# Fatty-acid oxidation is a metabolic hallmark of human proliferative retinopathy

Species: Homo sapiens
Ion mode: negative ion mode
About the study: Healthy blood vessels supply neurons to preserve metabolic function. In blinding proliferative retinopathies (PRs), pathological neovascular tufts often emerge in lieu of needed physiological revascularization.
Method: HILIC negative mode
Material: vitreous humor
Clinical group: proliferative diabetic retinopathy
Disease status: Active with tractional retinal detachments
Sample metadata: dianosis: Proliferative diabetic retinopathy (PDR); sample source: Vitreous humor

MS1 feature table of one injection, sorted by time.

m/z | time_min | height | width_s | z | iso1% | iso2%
195.051 | 1.05 | 2.2e5 | 26 | - | - | -
221.155 | 1.05 | 2.2e5 | 14 | - | - | -
267.124 | 1.05 | 1.7e5 | 10 | - | - | -
202.054 | 1.05 | 1.7e5 | 6 | - | - | -
169.087 | 1.05 | 1.6e5 | 10 | - | - | -
225.080 | 1.05 | 2.6e5 | 29 | - | - | -
174.059 | 1.05 | 2.1e5 | 11 | - | - | -
194.057 | 1.06 | 3.6e5 | 42 | - | - | -
351.094 | 1.07 | 3.4e5 | 48 | - | - | -
253.075 | 1.07 | 2.3e5 | 17 | - | - | -
474.222 | 1.07 | 2.8e5 | 9 | - | - | -
211.065 | 1.08 | 2.7e5 | 45 | - | - | -
527.345 | 1.08 | 5.7e5 | 8 | 1 | 27 | -
99.006 | 1.08 | 4.2e5 | 51 | - | - | -
514.324 | 1.08 | 3.9e5 | 10 | 1 | 27 | -
487.306 | 1.08 | 3.6e5 | 11 | 1 | 30 | -
511.349 | 1.08 | 3.3e5 | 5 | - | - | -
327.182 | 1.08 | 2.4e5 | 15 | - | - | -
357.192 | 1.08 | 2.3e5 | 8 | - | - | -
315.145 | 1.08 | 2.2e5 | 10 | - | - | -
267.091 | 1.08 | 2.2e5 | 36 | - | - | -
137.061 | 1.08 | 2.0e5 | 9 | - | - | -
285.134 | 1.08 | 1.9e5 | 11 | - | - | -
359.172 | 1.08 | 1.8e5 | 10 | - | - | -
279.124 | 1.08 | 1.6e5 | 8 | - | - | -
245.093 | 1.09 | 4.2e5 | 10 | - | - | -
331.140 | 1.09 | 1.8e5 | 9 | - | - | -
331.176 | 1.09 | 1.8e5 | 8 | - | - | -
113.061 | 1.09 | 5.7e5 | 12 | - | - | -
215.093 | 1.09 | 2.5e5 | 10 | - | - | -
299.150 | 1.09 | 2.4e5 | 9 | - | - | -
262.231 | 1.09 | 2.0e5 | 12 | - | - | -
243.124 | 1.09 | 1.6e5 | 7 | - | - | -
153.092 | 1.09 | 1.6e5 | 8 | - | - | -
269.103 | 1.09 | 1.6e5 | 5 | - | - | -
99.045 | 1.09 | 7.8e5 | 13 | 1 | 5 | -
113.022 | 1.09 | 7.8e5 | 41 | - | - | -
416.270 | 1.09 | 2.3e5 | 19 | - | - | -
387.203 | 1.09 | 2.3e5 | 9 | - | - | -
239.092 | 1.09 | 2.2e5 | 9 | - | - | -
257.139 | 1.09 | 1.6e5 | 12 | - | - | -
271.119 | 1.10 | 5.0e5 | 10 | 1 | 17 | -
217.003 | 1.10 | 4.0e5 | 13 | - | - | -
223.020 | 1.10 | 1.6e5 | 28 | - | - | -
303.145 | 1.10 | 1.6e5 | 5 | - | - | -
301.130 | 1.10 | 1.9e5 | 11 | - | - | -
373.187 | 1.11 | 2.2e5 | 11 | - | - | -
313.130 | 1.11 | 2.1e5 | 7 | - | - | -
253.108 | 1.11 | 1.9e5 | 11 | - | - | -
247.170 | 1.11 | 1.1e6 | 12 | - | - | -
146.082 | 1.11 | 5.0e5 | 11 | - | - | -
185.082 | 1.11 | 4.2e5 | 11 | - | - | -
87.009 | 1.12 | 5.1e5 | 15 | - | - | -
329.161 | 1.12 | 4.4e5 | 9 | - | - | -
451.179 | 1.12 | 3.0e5 | 9 | - | - | -
273.134 | 1.12 | 2.5e5 | 10 | - | - | -
407.281 | 1.12 | 2.5e5 | 12 | - | - | -
143.071 | 1.12 | 1.9e5 | 8 | - | - | -
437.199 | 1.12 | 1.8e5 | 4 | - | - | -
192.070 | 1.12 | 3.0e5 | 17 | - | - | -
248.174 | 1.12 | 2.1e5 | 12 | - | - | -
112.052 | 1.13 | 1.2e6 | 1 | - | - | -
451.214 | 1.13 | 8.9e5 | 10 | 1 | 26 | -
232.119 | 1.13 | 7.4e5 | 11 | 1 | 15 | -
271.166 | 1.13 | 6.3e5 | 7 | - | - | -
155.071 | 1.13 | 6.1e5 | 12 | - | - | -
146.025 | 1.13 | 4.2e5 | 13 | - | - | -
317.161 | 1.13 | 3.4e5 | 11 | - | - | -
345.156 | 1.13 | 2.6e5 | 11 | - | - | -
333.156 | 1.13 | 2.1e5 | 9 | - | - | -
403.198 | 1.13 | 1.6e5 | 10 | - | - | -
450.176 | 1.13 | 9.1e5 | 7 | - | - | -
286.185 | 1.13 | 8.3e5 | 8 | - | - | -
130.944 | 1.13 | 5.7e5 | 53 | - | - | -
275.150 | 1.13 | 5.1e5 | 12 | 1 | 16 | -
257.103 | 1.13 | 3.1e5 | 11 | - | - | -
175.051 | 1.13 | 3.1e5 | 10 | - | - | -
200.112 | 1.13 | 2.3e5 | 8 | - | - | -
211.083 | 1.13 | 2.2e5 | 8 | - | - | -
301.166 | 1.13 | 1.7e5 | 6 | - | - | -
89.024 | 1.14 | 2.0e6 | 9 | - | - | -
100.934 | 1.14 | 1.5e6 | 3 | - | - | -
241.108 | 1.14 | 3.3e5 | 12 | - | - | -
259.130 | 1.14 | 2.2e5 | 6 | - | - | -
159.066 | 1.14 | 2.0e5 | 7 | - | - | -
127.051 | 1.14 | 2.0e5 | 10 | - | - | -
371.171 | 1.14 | 1.6e5 | 7 | - | - | -
297.134 | 1.14 | 1.6e5 | 3 | - | - | -
261.138 | 1.14 | 3.4e5 | 12 | - | - | -
78.986 | 1.14 | 2.0e5 | 12 | - | - | -
259.119 | 1.14 | 1.9e5 | 5 | - | - | -
217.108 | 1.15 | 4.7e5 | 12 | - | - | -
150.050 | 1.15 | 1.9e5 | 2 | - | - | -
361.182 | 1.16 | 1.5e6 | 12 | 1 | 23 | -
293.176 | 1.16 | 4.0e5 | 21 | - | - | -
287.114 | 1.16 | 3.7e5 | 11 | - | - | -
111.045 | 1.16 | 2.7e5 | 13 | - | - | -
265.148 | 1.16 | 2.0e5 | 18 | - | - | -
454.189 | 1.16 | 1.6e5 | 6 | - | - | -
227.092 | 1.16 | 1.6e5 | 7 | - | - | -
211.088 | 1.16 | 5.1e5 | 13 | - | - | -
116.072 | 1.16 | 2.6e5 | 21 | - | - | -
183.114 | 1.16 | 1.7e5 | 5 | - | - | -
204.124 | 1.16 | 1.6e5 | 7 | - | - | -
129.019 | 1.16 | 6.9e5 | 2 | - | - | -
433.297 | 1.16 | 3.5e5 | 26 | - | - | -
71.014 | 1.16 | 3.1e5 | 4 | - | - | -
421.204 | 1.16 | 2.4e5 | 9 | - | - | -
259.155 | 1.17 | 1.9e5 | 10 | - | - | -
113.055 | 1.17 | 1.3e6 | 2 | - | - | -
309.171 | 1.17 | 3.5e5 | 18 | - | - | -
101.934 | 1.18 | 2.3e5 | 16 | - | - | -
115.004 | 1.18 | 1.9e5 | 4 | - | - | -
289.129 | 1.18 | 1.8e5 | 8 | - | - | -
221.140 | 1.18 | 2.1e5 | 5 | - | - | -
132.996 | 1.18 | 1.6e5 | 7 | - | - | -
119.017 | 1.19 | 1.2e6 | 15 | - | - | -
135.066 | 1.19 | 9.9e5 | 3 | - | - | -
205.062 | 1.19 | 6.9e5 | 13 | - | - | -
231.088 | 1.19 | 3.5e5 | 12 | - | - | -
163.098 | 1.19 | 3.2e5 | 10 | - | - | -
211.073 | 1.19 | 3.1e5 | 12 | - | - | -
129.056 | 1.19 | 2.8e5 | 19 | - | - | -
169.017 | 1.19 | 2.5e5 | 35 | - | - | -
177.113 | 1.19 | 2.2e5 | 10 | - | - | -
247.041 | 1.20 | 8.9e5 | 42 | - | - | -
155.002 | 1.20 | 5.0e5 | 86 | - | - | -
178.087 | 1.20 | 2.3e5 | 25 | - | - | -
163.051 | 1.20 | 1.9e5 | 12 | - | - | -
100.934 | 1.20 | 1.5e6 | 5 | - | - | -
129.019 | 1.20 | 8.9e5 | 2 | - | - | -
162.056 | 1.20 | 1.7e5 | 5 | - | - | -
124.011 | 1.20 | 1.7e5 | 9 | - | - | -
157.051 | 1.20 | 1.7e5 | 11 | - | - | -
186.077 | 1.20 | 1.6e5 | 8 | - | - | -
150.062 | 1.21 | 2.9e5 | 11 | - | - | -
115.004 | 1.21 | 2.8e5 | 5 | - | - | -
212.061 | 1.21 | 2.7e5 | 10 | - | - | -
96.977 | 1.21 | 2.1e5 | 6 | - | - | -
189.077 | 1.21 | 1.7e5 | 5 | - | - | -
201.078 | 1.21 | 1.1e6 | 14 | 1 | 12 | -
415.232 | 1.21 | 3.8e5 | 15 | - | - | -
209.104 | 1.21 | 2.0e5 | 10 | - | - | -
233.103 | 1.21 | 1.9e5 | 6 | - | - | -
115.921 | 1.22 | 2.4e5 | 26 | - | - | -
176.065 | 1.22 | 1.7e5 | 2 | - | - | -
203.129 | 1.22 | 2.8e5 | 11 | - | - | -
181.010 | 1.22 | 1.7e5 | 5 | - | - | -
125.036 | 1.23 | 1.2e6 | 8 | - | - | -
135.066 | 1.23 | 1.2e6 | 2 | - | - | -
127.040 | 1.23 | 4.6e5 | 19 | - | - | -
150.050 | 1.23 | 2.8e5 | 6 | - | - | -
317.099 | 1.23 | 2.5e5 | 12 | - | - | -
83.014 | 1.23 | 3.3e5 | 7 | - | - | -
97.029 | 1.23 | 2.4e5 | 9 | - | - | -
152.060 | 1.24 | 1.9e5 | 7 | - | - | -
221.103 | 1.24 | 1.7e5 | 7 | - | - | -
219.087 | 1.24 | 2.9e5 | 12 | - | - | -
202.062 | 1.24 | 1.6e5 | 6 | - | - | -
116.929 | 1.25 | 1.8e5 | 9 | - | - | -
97.287 | 1.25 | 1.7e5 | 9 | - | - | -
161.046 | 1.25 | 2.0e6 | 5 | - | - | -
176.976 | 1.25 | 1.7e5 | 9 | - | - | -
105.989 | 1.25 | 1.7e5 | 4 | - | - | -
71.014 | 1.26 | 7.3e5 | 4 | - | - | -
148.040 | 1.26 | 3.6e5 | 10 | - | - | -
191.056 | 1.26 | 1.9e5 | 2 | - | - | -
204.971 | 1.26 | 1.6e5 | 4 | - | - | -
182.028 | 1.26 | 4.1e5 | 13 | - | - | -
107.038 | 1.26 | 3.4e5 | 10 | - | - | -
259.082 | 1.26 | 2.4e5 | 11 | - | - | -
99.009 | 1.27 | 4.8e5 | 13 | - | - | -
268.112 | 1.27 | 2.8e5 | 12 | - | - | -
91.985 | 1.27 | 2.0e5 | 5 | - | - | -
181.054 | 1.27 | 1.6e5 | 1 | - | - | -
125.036 | 1.27 | 1.4e6 | 6 | - | - | -
267.054 | 1.27 | 3.8e5 | 15 | - | - | -
159.078 | 1.27 | 2.5e5 | 5 | - | - | -
293.055 | 1.27 | 2.3e5 | 6 | - | - | -
171.139 | 1.27 | 1.6e5 | 4 | - | - | -
128.055 | 1.27 | 6.3e5 | 9 | - | - | -
111.009 | 1.27 | 3.3e5 | 11 | - | - | -
83.014 | 1.27 | 3.2e5 | 2 | - | - | -
114.020 | 1.27 | 1.9e5 | 2 | - | - | -
135.066 | 1.28 | 1.8e6 | 3 | - | - | -
145.014 | 1.28 | 1.6e6 | 10 | - | - | -
109.996 | 1.28 | 9.3e5 | 14 | - | - | -
453.157 | 1.28 | 4.8e5 | 10 | 1 | 31 | -
133.051 | 1.28 | 4.7e5 | 12 | - | - | -
204.088 | 1.28 | 4.3e5 | 12 | - | - | -
115.004 | 1.28 | 2.6e5 | 1 | - | - | -
261.098 | 1.28 | 2.5e5 | 8 | - | - | -
86.637 | 1.28 | 2.0e5 | 7 | - | - | -
156.067 | 1.28 | 3.2e5 | 12 | - | - | -
117.001 | 1.28 | 1.7e5 | 5 | - | - | -
110.993 | 1.29 | 7.0e5 | 19 | - | - | -
235.082 | 1.29 | 3.2e5 | 12 | - | - | -
139.051 | 1.29 | 1.8e5 | 2 | - | - | -
130.058 | 1.29 | 1.7e5 | 2 | - | - | -
78.967 | 1.29 | 2.4e5 | 15 | - | - | -
110.000 | 1.29 | 2.4e5 | 14 | - | - | -
149.082 | 1.29 | 2.3e5 | 10 | - | - | -
215.015 | 1.30 | 2.0e5 | 6 | - | - | -
199.063 | 1.30 | 2.5e5 | 8 | - | - | -
154.051 | 1.30 | 1.8e5 | 10 | - | - | -
112.048 | 1.31 | 7.7e5 | 5 | - | - | -
145.051 | 1.31 | 2.8e5 | 16 | - | - | -
243.064 | 1.31 | 1.7e5 | 3 | - | - | -
112.048 | 1.31 | 9.9e5 | 2 | - | - | -
157.033 | 1.31 | 2.5e5 | 2 | - | - | -
218.076 | 1.31 | 5.8e5 | 12 | - | - | -
110.025 | 1.31 | 2.4e5 | 4 | - | - | -
71.014 | 1.32 | 1.1e6 | 4 | - | - | -
277.093 | 1.32 | 3.5e5 | 12 | - | - | -
166.060 | 1.32 | 1.9e5 | 4 | - | - | -
208.091 | 1.33 | 4.2e5 | 11 | - | - | -
267.108 | 1.33 | 2.0e6 | 15 | - | - | -
195.088 | 1.33 | 5.6e5 | 14 | - | - | -
83.014 | 1.33 | 3.0e5 | 2 | - | - | -
249.976 | 1.33 | 2.1e5 | 21 | - | - | -
115.004 | 1.33 | 1.7e5 | 1 | - | - | -
100.934 | 1.34 | 1.6e6 | 15 | - | - | -
112.048 | 1.34 | 1.2e6 | 3 | - | - | -
119.017 | 1.34 | 1.1e6 | 10 | - | - | -
205.035 | 1.34 | 1.0e6 | 14 | - | - | -
283.052 | 1.34 | 8.2e5 | 13 | - | - | -
221.067 | 1.34 | 8.0e5 | 13 | - | - | -
205.072 | 1.34 | 7.7e5 | 15 | - | - | -
103.040 | 1.34 | 4.1e5 | 15 | - | - | -
96.977 | 1.34 | 2.4e5 | 10 | - | - | -
79.957 | 1.34 | 2.0e5 | 2 | - | - | -
117.056 | 1.34 | 2.0e5 | 3 | - | - | -
251.114 | 1.34 | 1.9e5 | 3 | - | - | -
111.000 | 1.34 | 1.7e5 | 5 | - | - | -
85.029 | 1.34 | 1.1e6 | 10 | 1 | 5 | -
163.007 | 1.34 | 6.7e5 | 5 | - | - | -
173.009 | 1.34 | 2.9e5 | 10 | - | - | -
140.047 | 1.34 | 2.3e5 | 1 | - | - | -
170.057 | 1.34 | 1.6e5 | 8 | - | - | -
95.980 | 1.35 | 3.6e5 | 17 | - | - | -
143.035 | 1.35 | 3.5e5 | 14 | - | - | -
282.058 | 1.35 | 2.9e5 | 12 | 1 | 22 | -
239.023 | 1.35 | 2.0e5 | 10 | - | - | -
73.029 | 1.35 | 5.2e5 | 14 | - | - | -
71.014 | 1.35 | 1.3e6 | 2 | - | - | -
84.009 | 1.35 | 7.4e5 | 14 | - | - | -
155.046 | 1.35 | 3.7e5 | 13 | - | - | -
83.014 | 1.35 | 2.7e5 | 1 | - | - | -
113.049 | 1.36 | 2.0e6 | 13 | - | - | -
129.019 | 1.36 | 1.2e6 | 3 | - | - | -
143.035 | 1.36 | 3.6e5 | 3 | - | - | -
77.970 | 1.36 | 3.1e5 | 18 | - | - | -
87.045 | 1.36 | 3.1e5 | 17 | - | - | -
407.281 | 1.36 | 1.9e5 | 5 | - | - | -
103.015 | 1.36 | 3.6e5 | 9 | - | - | -
212.061 | 1.36 | 2.5e5 | 2 | - | - | -
177.023 | 1.36 | 1.7e5 | 2 | - | - | -
148.989 | 1.36 | 1.7e5 | 1 | - | - | -
105.019 | 1.37 | 2.6e5 | 11 | - | - | -
130.087 | 1.37 | 1.9e5 | 4 | - | - | -
129.019 | 1.38 | 9.7e5 | 4 | - | - | -
109.996 | 1.38 | 8.4e5 | 6 | - | - | -
194.054 | 1.38 | 3.2e5 | 9 | - | - | -
122.054 | 1.38 | 2.8e5 | 11 | - | - | -
193.072 | 1.38 | 7.4e5 | 13 | - | - | -
284.089 | 1.38 | 2.9e5 | 12 | - | - | -
179.093 | 1.38 | 1.6e5 | 2 | - | - | -
159.030 | 1.39 | 2.2e5 | 6 | - | - | -
327.081 | 1.39 | 1.7e5 | 4 | - | - | -
71.014 | 1.39 | 1.5e6 | 1 | - | - | -
179.071 | 1.39 | 2.9e5 | 15 | - | - | -
247.082 | 1.39 | 1.8e5 | 10 | - | - | -
154.947 | 1.39 | 9.4e5 | 4 | - | - | -
305.099 | 1.40 | 5.4e5 | 14 | - | - | -
115.040 | 1.40 | 3.7e5 | 27 | - | - | -
174.041 | 1.40 | 8.0e5 | 12 | - | - | -
112.041 | 1.40 | 3.6e5 | 7 | - | - | -
175.035 | 1.40 | 1.8e5 | 3 | - | - | -
202.072 | 1.41 | 1.5e6 | 14 | 1 | 9 | -
253.093 | 1.41 | 4.3e5 | 11 | - | - | -
147.030 | 1.41 | 2.7e5 | 15 | - | - | -
192.088 | 1.41 | 2.3e5 | 6 | - | - | -
142.051 | 1.41 | 1.8e5 | 1 | - | - | -
275.055 | 1.41 | 1.8e5 | 2 | - | - | -
114.056 | 1.41 | 4.5e5 | 13 | - | - | -
112.056 | 1.42 | 1.2e6 | 4 | - | - | -
71.014 | 1.42 | 1.6e6 | 2 | - | - | -
110.036 | 1.42 | 2.7e5 | 13 | - | - | -
163.007 | 1.43 | 9.8e5 | 5 | - | - | -
147.066 | 1.43 | 4.3e5 | 16 | - | - | -
308.074 | 1.43 | 4.0e5 | 15 | - | - | -
225.098 | 1.43 | 3.1e5 | 10 | - | - | -
212.060 | 1.43 | 2.4e5 | 5 | - | - | -
276.120 | 1.43 | 1.8e5 | 5 | - | - | -
201.035 | 1.43 | 1.7e5 | 11 | - | - | -
112.056 | 1.43 | 1.1e6 | 1 | - | - | -
112.058 | 1.43 | 3.7e5 | 3 | - | - | -
131.035 | 1.45 | 7.8e5 | 10 | - | - | -
199.038 | 1.45 | 4.1e5 | 15 | - | - | -
207.051 | 1.45 | 1.6e5 | 1 | - | - | -
71.014 | 1.45 | 1.8e6 | 2 | - | - | -
166.080 | 1.45 | 1.2e6 | 13 | 1 | 17 | -
143.035 | 1.45 | 4.5e5 | 3 | - | - | -
151.040 | 1.46 | 1.3e6 | 4 | 1 | 9 | -
137.036 | 1.46 | 6.8e5 | 8 | - | - | -
304.061 | 1.46 | 1.5e5 | 4 | - | - | -
181.018 | 1.47 | 5.2e5 | 11 | 1 | 19 | -
71.014 | 1.47 | 1.9e6 | 3 | - | - | -
129.031 | 1.47 | 1.5e6 | 2 | - | - | -
544.192 | 1.47 | 2.0e5 | 4 | - | - | -
201.054 | 1.47 | 1.9e5 | 7 | - | - | -
154.947 | 1.48 | 1.1e6 | 4 | - | - | -
285.119 | 1.49 | 2.3e5 | 8 | - | - | -
90.986 | 1.49 | 1.2e6 | 2 | - | - | -
233.155 | 1.49 | 3.6e5 | 11 | - | - | -
207.033 | 1.49 | 1.8e5 | 7 | - | - | -
257.078 | 1.50 | 5.9e5 | 19 | - | - | -
289.104 | 1.50 | 1.7e5 | 9 | - | - | -
194.057 | 1.50 | 1.7e5 | 23 | - | - | -
111.020 | 1.51 | 1.1e6 | 4 | - | - | -
113.055 | 1.51 | 9.1e5 | 2 | - | - | -
353.128 | 1.51 | 2.2e5 | 9 | - | - | -
71.014 | 1.53 | 1.8e6 | 2 | - | - | -
327.130 | 1.53 | 1.1e6 | 8 | 1 | 15 | -
232.925 | 1.53 | 1.9e5 | 8 | - | - | -
241.039 | 1.53 | 1.8e5 | 11 | - | - | -
254.961 | 1.53 | 1.6e5 | 16 | - | - | -
154.947 | 1.53 | 1.1e6 | 4 | - | - | -
209.067 | 1.54 | 8.2e5 | 46 | - | - | -
269.054 | 1.54 | 2.3e5 | 16 | - | - | -
245.064 | 1.54 | 1.8e5 | 9 | - | - | -
111.020 | 1.55 | 1.2e6 | 2 | - | - | -
256.059 | 1.55 | 1.0e6 | 20 | - | - | -
264.160 | 1.55 | 2.8e5 | 8 | - | - | -
258.075 | 1.55 | 4.0e5 | 18 | - | - | -
239.079 | 1.56 | 6.0e5 | 16 | - | - | -
224.086 | 1.56 | 5.3e5 | 15 | - | - | -
205.017 | 1.56 | 2.5e5 | 9 | - | - | -
283.078 | 1.56 | 2.5e5 | 18 | - | - | -
280.071 | 1.56 | 1.9e5 | 11 | - | - | -
125.024 | 1.56 | 1.7e5 | 3 | - | - | -
94.981 | 1.56 | 1.7e6 | 8 | - | - | -
137.036 | 1.56 | 8.4e5 | 4 | - | - | -
305.055 | 1.56 | 2.4e5 | 17 | - | - | -
125.047 | 1.56 | 2.3e5 | 13 | - | - | -
76.970 | 1.57 | 1.3e6 | 4 | - | - | -
233.078 | 1.57 | 4.1e5 | 18 | - | - | -
83.014 | 1.57 | 3.2e5 | 9 | - | - | -
188.970 | 1.57 | 2.7e5 | 20 | - | - | -
159.041 | 1.57 | 2.2e5 | 11 | - | - | -
328.061 | 1.57 | 1.8e5 | 10 | 1 | 20 | -
212.058 | 1.58 | 2.1e5 | 1 | - | - | -
187.038 | 1.58 | 2.2e5 | 9 | - | - | -
137.036 | 1.59 | 8.6e5 | 7 | - | - | -
339.111 | 1.60 | 2.6e5 | 19 | - | - | -
114.028 | 1.60 | 2.1e5 | 4 | - | - | -
125.024 | 1.60 | 1.9e5 | 4 | - | - | -
143.035 | 1.60 | 1.3e6 | 5 | - | - | -
90.986 | 1.60 | 1.2e6 | 9 | - | - | -
154.947 | 1.60 | 9.0e5 | 6 | - | - | -
83.014 | 1.60 | 3.0e5 | 5 | - | - | -
258.056 | 1.60 | 3.2e5 | 20 | - | - | -
85.029 | 1.61 | 8.2e5 | 2 | - | - | -
212.058 | 1.61 | 1.8e5 | 3 | - | - | -
197.067 | 1.61 | 1.6e5 | 10 | - | - | -
112.052 | 1.62 | 1.9e6 | 3 | - | - | -
154.062 | 1.62 | 1.6e6 | 9 | - | - | -
143.046 | 1.62 | 4.7e5 | 19 | - | - | -
220.083 | 1.62 | 3.7e5 | 19 | - | - | -
100.934 | 1.63 | 7.1e5 | 2 | - | - | -
202.109 | 1.63 | 4.5e5 | 18 | - | - | -
269.078 | 1.63 | 2.8e5 | 14 | - | - | -
193.018 | 1.64 | 3.4e5 | 13 | - | - | -
163.113 | 1.64 | 2.0e5 | 24 | - | - | -
114.028 | 1.65 | 2.2e5 | 2 | - | - | -
143.035 | 1.66 | 1.5e6 | 3 | - | - | -
212.061 | 1.66 | 3.2e5 | 14 | - | - | -
97.029 | 1.67 | 2.1e5 | 16 | - | - | -
100.040 | 1.67 | 2.5e5 | 17 | - | - | -
85.029 | 1.67 | 9.1e5 | 4 | - | - | -
212.083 | 1.67 | 7.0e5 | 8 | - | - | -
100.934 | 1.67 | 6.7e5 | 2 | - | - | -
125.024 | 1.67 | 2.6e5 | 3 | - | - | -
112.052 | 1.68 | 1.1e6 | 7 | - | - | -
137.036 | 1.68 | 6.4e5 | 3 | - | - | -
303.084 | 1.68 | 1.6e5 | 7 | - | - | -
94.981 | 1.69 | 1.7e6 | 9 | - | - | -
76.970 | 1.69 | 1.2e6 | 4 | - | - | -
154.947 | 1.69 | 8.7e5 | 6 | - | - | -
100.934 | 1.69 | 7.1e5 | 2 | - | - | -
133.051 | 1.69 | 2.1e5 | 15 | - | - | -
200.057 | 1.69 | 2.0e5 | 9 | - | - | -
141.001 | 1.69 | 1.8e5 | 5 | - | - | -
212.089 | 1.69 | 3.6e5 | 32 | - | - | -
306.058 | 1.69 | 2.6e5 | 15 | - | - | -
279.039 | 1.70 | 7.7e5 | 14 | 1 | 13 | -
212.061 | 1.70 | 3.6e5 | 12 | - | - | -
83.014 | 1.70 | 2.6e5 | 1 | - | - | -
211.082 | 1.71 | 2.9e5 | 19 | - | - | -
211.028 | 1.71 | 1.7e5 | 11 | - | - | -
